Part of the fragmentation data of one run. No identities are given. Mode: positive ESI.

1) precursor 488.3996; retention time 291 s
40-100%: [327.2562]
10-40%: [488.4041; 371.2110; 371.3301; 57.0718]
0-10%: [371.3073; 371.2407; 147.0643; 371.1872; 371.1201; 453.3424; 371.4384; 477.4355; 354.3566]

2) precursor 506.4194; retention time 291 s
40-100%: [327.2557]
10-40%: [88.1127; 488.3936; 488.4175]
0-10%: [488.3191; 371.2036; 313.2659; 371.2482; 446.4060; 371.3445; 488.2402; 337.2738; 354.3313; 453.3795]

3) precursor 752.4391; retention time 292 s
40-100%: [132.1383; 752.4418]
10-40%: [657.4755; 413.3236; 640.4300; 565.4097; 431.3428; 582.4382; 547.4064; 657.5219]
0-10%: [657.5590; 657.4005; 184.0733; 132.1162]

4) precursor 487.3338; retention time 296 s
40-100%: [478.3907]
10-40%: [487.3352; 337.2162; 478.4276; 431.2785; 380.2734; 375.2119; 478.4592]
0-10%: [195.1198; 319.1593; 476.8718; 428.3792; 149.0228; 279.2193]

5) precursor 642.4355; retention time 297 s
40-100%: [544.3973; 625.4171; 478.3884]
10-40%: [642.4437; 375.2129; 487.3344]
0-10%: [544.4769; 487.3735; 431.2683; 119.0866; 337.2184; 105.0721; 266.1761; 478.4587]

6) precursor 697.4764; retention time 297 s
40-100%: [413.2660]
10-40%: [691.4125; 301.1430; 625.4130; 544.4026]
0-10%: [638.4456; 514.4644; 59.0630; 691.5013; 478.3973; 691.5515; 642.4642; 487.3526; 642.4183]

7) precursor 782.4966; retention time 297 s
40-100%: [697.4997]
10-40%: [413.2670; 597.4863; 782.4941]
0-10%: [691.4197; 638.4547; 301.1404; 625.4214; 514.4596; 544.3964; 642.4476; 691.3817]

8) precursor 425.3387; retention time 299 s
40-100%: [413.2679]
10-40%: [354.3738; 301.1422]
0-10%: [425.3386; 352.3579; 284.2956]

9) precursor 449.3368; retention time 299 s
40-100%: [59.0630; 413.2668]
10-40%: [449.3384; 354.3717; 425.3432; 301.1405]
0-10%: [352.3599]

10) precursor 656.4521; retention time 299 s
40-100%: [301.1424; 413.2661; 449.3415]
10-40%: [354.3758; 425.3398]
0-10%: [579.5272; 639.4302; 656.4531; 352.3615; 579.4231; 579.2796; 579.3542; 412.2990; 266.1743]

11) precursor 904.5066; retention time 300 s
40-100%: [904.5122]
10-40%: [803.5388; 413.2665; 719.5034]
0-10%: [207.9979; 301.1420; 449.3388; 817.4806; 697.5162; 887.5714; 184.0741; 639.4311; 354.3702; 785.5953]

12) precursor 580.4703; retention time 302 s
40-100%: [458.4196]
10-40%: [302.1440; 301.1422; 520.4375; 580.4683; 455.3126; 325.3122]
0-10%: [59.0622; 520.3433; 520.3932; 174.1500; 413.3005; 133.0634]

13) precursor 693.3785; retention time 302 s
40-100%: [458.4227; 693.3826; 580.4702]
10-40%: [302.1448; 301.1405; 520.4464; 414.2703; 455.3188]
0-10%: [413.3068; 59.0621; 580.2966; 415.2748; 325.3179; 580.5438]

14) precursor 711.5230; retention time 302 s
40-100%: [693.3875; 458.4207; 59.0625]
10-40%: [302.1444; 301.1414; 580.4661; 693.5085]
0-10%: [415.2770; 414.2751; 455.3129; 580.3021; 413.2649; 580.5054; 693.5468]

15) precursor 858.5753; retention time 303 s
40-100%: [858.5645]
10-40%: [673.5195; 711.4999]
0-10%: [59.0626; 693.3856; 458.4186]

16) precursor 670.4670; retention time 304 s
40-100%: [149.0232; 433.3371; 653.4536]
10-40%: [391.2848; 119.0860; 519.3724; 385.2946; 279.1621; 670.4617]
0-10%: [167.0349; 501.3622; 239.2421; 416.2128; 135.0783]

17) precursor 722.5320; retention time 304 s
40-100%: [675.5464; 722.5348; 184.0733]
10-40%: [653.4548]
0-10%: [433.3321; 670.4774; 519.3757; 391.2833; 385.2974; 501.3641; 670.5300; 102.1269]

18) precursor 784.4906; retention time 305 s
40-100%: [722.5385; 675.5490]
10-40%: [184.0735; 784.5018; 643.4714; 722.4349]
0-10%: [433.3362; 653.4484; 519.3729; 670.4985; 621.3147; 653.4769; 670.4542]

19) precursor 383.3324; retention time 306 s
40-100%: [340.3566; 383.3300; 353.3577]
10-40%: [301.1387]
0-10%: [371.3215; 371.2106; 371.1943; 340.2497; 353.2664; 371.1868; 354.3567; 173.0899; 353.2831; 340.1852]

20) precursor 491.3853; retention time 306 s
40-100%: [383.3305; 340.3592; 59.0623]
10-40%: [353.3609; 301.1412; 491.3850]
0-10%: [383.2863; 383.1513; 371.2408; 353.2068; 353.1700; 371.2961; 301.1643; 189.1607]

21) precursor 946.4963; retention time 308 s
40-100%: [930.5293]
10-40%: [623.5046; 946.4957; 745.5172]
0-10%: [531.2177; 207.9969; 900.5643; 843.4940; 723.5362; 883.5321; 859.4631; 702.5646]

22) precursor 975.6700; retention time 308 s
40-100%: [930.5314]
10-40%: [946.4955; 975.6712; 531.2162; 623.5062; 745.5170]
0-10%: [859.4600; 900.5549; 723.5288; 702.5646; 883.5373; 843.4880; 900.5922]

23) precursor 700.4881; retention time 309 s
40-100%: [623.5034; 700.4830]
10-40%: [623.3153]
0-10%: [556.4397; 623.5825; 371.2276; 641.4210; 556.4990; 623.4111; 623.3563; 567.2657; 556.3303; 511.1996; 146.9825]

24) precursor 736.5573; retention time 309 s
40-100%: [701.5587]
10-40%: [184.0732; 678.5128; 728.5203; 549.4886; 734.5641]
0-10%: [734.5026; 734.5944; 736.5627]

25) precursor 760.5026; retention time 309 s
40-100%: [701.5575; 678.5085; 184.0736]
10-40%: [702.5637; 760.5026; 736.5424; 734.5751; 728.5244; 549.4869]
0-10%: [619.4633; 734.5214; 59.0633; 683.5601; 456.3060]

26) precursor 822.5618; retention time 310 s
40-100%: [701.5591; 822.5591; 184.0733; 702.5613; 760.5930; 678.5097]
10-40%: [760.5045; 728.5221; 734.5784; 736.5549; 549.4917; 619.4774]
0-10%: [804.5613; 734.5212]

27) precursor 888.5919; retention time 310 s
40-100%: [599.5057]
10-40%: [876.5595; 852.5558; 859.5344]
0-10%: [313.2743; 184.0722; 888.5849]

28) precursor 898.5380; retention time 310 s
40-100%: [599.5045; 876.5568]
10-40%: [852.5499; 898.5336; 859.5348]
0-10%: [888.5689; 313.2744; 611.5029]

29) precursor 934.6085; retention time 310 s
40-100%: [599.5035; 876.5536]
10-40%: [898.5303; 852.5521; 859.5303]
0-10%: [888.5723; 898.4712; 313.2736; 749.4096; 805.4901; 184.0728; 527.2942; 715.4623; 898.6232]

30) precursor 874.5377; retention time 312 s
40-100%: [874.5411; 778.5388]
10-40%: [723.5352; 815.4671; 691.4711]
0-10%: [184.0734; 664.4674; 540.4744]

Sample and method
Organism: Mus musculus
Run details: genotype: wild type; material: retinal tissue; time: 1 year old
Project: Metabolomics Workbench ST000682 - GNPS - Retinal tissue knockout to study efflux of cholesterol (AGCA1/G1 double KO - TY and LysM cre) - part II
